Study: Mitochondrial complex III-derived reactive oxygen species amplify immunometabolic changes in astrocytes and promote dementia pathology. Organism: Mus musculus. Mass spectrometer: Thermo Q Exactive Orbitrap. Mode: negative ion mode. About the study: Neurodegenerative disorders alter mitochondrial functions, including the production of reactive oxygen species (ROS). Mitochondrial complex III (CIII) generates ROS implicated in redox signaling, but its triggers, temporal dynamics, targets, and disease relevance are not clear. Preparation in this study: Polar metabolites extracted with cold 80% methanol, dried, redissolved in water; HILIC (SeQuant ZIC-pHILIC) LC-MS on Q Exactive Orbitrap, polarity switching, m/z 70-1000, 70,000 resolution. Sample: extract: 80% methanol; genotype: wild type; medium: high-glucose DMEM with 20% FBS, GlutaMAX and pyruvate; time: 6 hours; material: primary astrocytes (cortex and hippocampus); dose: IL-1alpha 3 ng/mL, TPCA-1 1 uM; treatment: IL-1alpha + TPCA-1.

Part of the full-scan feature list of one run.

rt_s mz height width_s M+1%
126 339.181 8.4e4 15 -
126 236.096 6.6e4 9 -
126 528.272 5.9e4 22 -
126 582.342 5.2e4 25 -
126 295.155 5.1e4 17 -
126 299.201 4.5e4 12 -
126 121.041 3.9e4 61 -
126 223.170 3.9e4 11 -
126 351.127 3.5e4 9 -
126 199.072 3.1e4 27 -
128 241.181 1.2e5 11 -
128 309.171 8.2e4 15 -
128 313.238 6.9e4 24 -
128 584.356 5.5e4 23 -
128 255.197 4.6e4 15 -
128 568.362 4.2e4 24 -
128 239.165 3.9e4 11 -
128 192.066 3.3e4 12 -
128 135.895 2.8e4 51 -
128 165.067 2.6e4 168 -
129 492.346 7.1e4 23 -
129 283.191 6.7e4 12 -
129 578.346 4.0e4 24 -
129 217.181 3.9e4 11 -
129 604.362 3.7e4 20 -
129 484.364 3.2e4 20 -
129 458.349 3.0e4 15 -
129 628.361 2.5e4 17 -
129 289.087 2.5e4 7 -
130 271.228 2.1e5 24 21
130 197.155 5.8e4 14 -
130 155.027 5.6e4 11 -
130 241.108 5.6e4 14 -
131 580.362 3.6e5 24 33
131 482.294 1.0e5 20 33
131 269.139 8.1e4 14 -
131 329.152 4.5e4 12 -
131 526.293 4.5e4 17 -
131 179.046 3.8e4 30 -
131 365.139 3.2e4 15 -
131 566.346 3.1e4 18 -
131 181.054 2.6e4 6 -
131 417.212 2.4e4 9 -
133 259.137 9.8e4 12 -
133 215.165 7.2e4 15 -
133 538.351 5.3e4 24 -
133 341.160 4.9e4 12 -
133 556.352 4.6e4 25 -
133 249.149 4.4e4 10 -
133 215.033 4.1e4 45 -
133 528.309 3.6e4 19 -
133 558.333 3.5e4 25 -
134 185.154 2.5e5 12 13
134 315.254 7.0e4 17 -
134 183.139 2.8e4 19 -
135 464.314 8.0e4 25 -
135 401.087 6.8e4 14 -
135 530.302 6.4e4 20 -
135 227.165 5.4e4 16 -
136 230.997 2.5e5 12 12
136 367.064 2.1e5 14 29
136 556.324 1.1e5 22 31
136 524.278 6.2e4 22 -
136 480.310 5.9e4 23 -
136 201.149 2.6e4 9 -
138 552.330 1.1e5 21 31
138 540.330 4.5e4 26 -
138 239.092 3.0e4 9 -
139 462.299 6.2e4 22 -
139 285.207 5.3e4 18 -
140 179.071 2.8e4 37 -
141 500.278 1.3e5 21 30
141 436.283 8.3e4 25 25
141 215.129 2.5e4 19 -
143 213.149 2.0e5 16 12
143 478.293 8.2e4 23 -
143 253.144 7.0e4 13 -
143 169.123 6.4e4 14 -
143 243.196 5.1e4 16 -
143 526.315 4.8e4 22 -
143 293.645 3.7e4 25 -
146 169.834 4.0e4 163 -
146 199.007 3.9e4 17 -
146 249.032 3.2e4 10 -
148 229.181 2.5e4 18 -
149 187.134 7.0e4 13 -
149 270.117 4.8e4 13 -
149 483.169 4.7e4 14 -
149 254.030 4.2e4 10 -
149 144.045 3.8e4 14 -
149 182.009 2.9e4 19 -
150 270.025 1.0e5 10 -
150 452.278 5.3e4 27 -
150 150.002 3.2e4 139 -
150 220.101 2.7e4 8 -
151 351.217 5.5e4 15 -
151 155.108 4.2e4 17 -
151 208.934 3.6e4 29 -
153 199.134 5.6e4 23 -
154 235.034 3.8e5 19 12
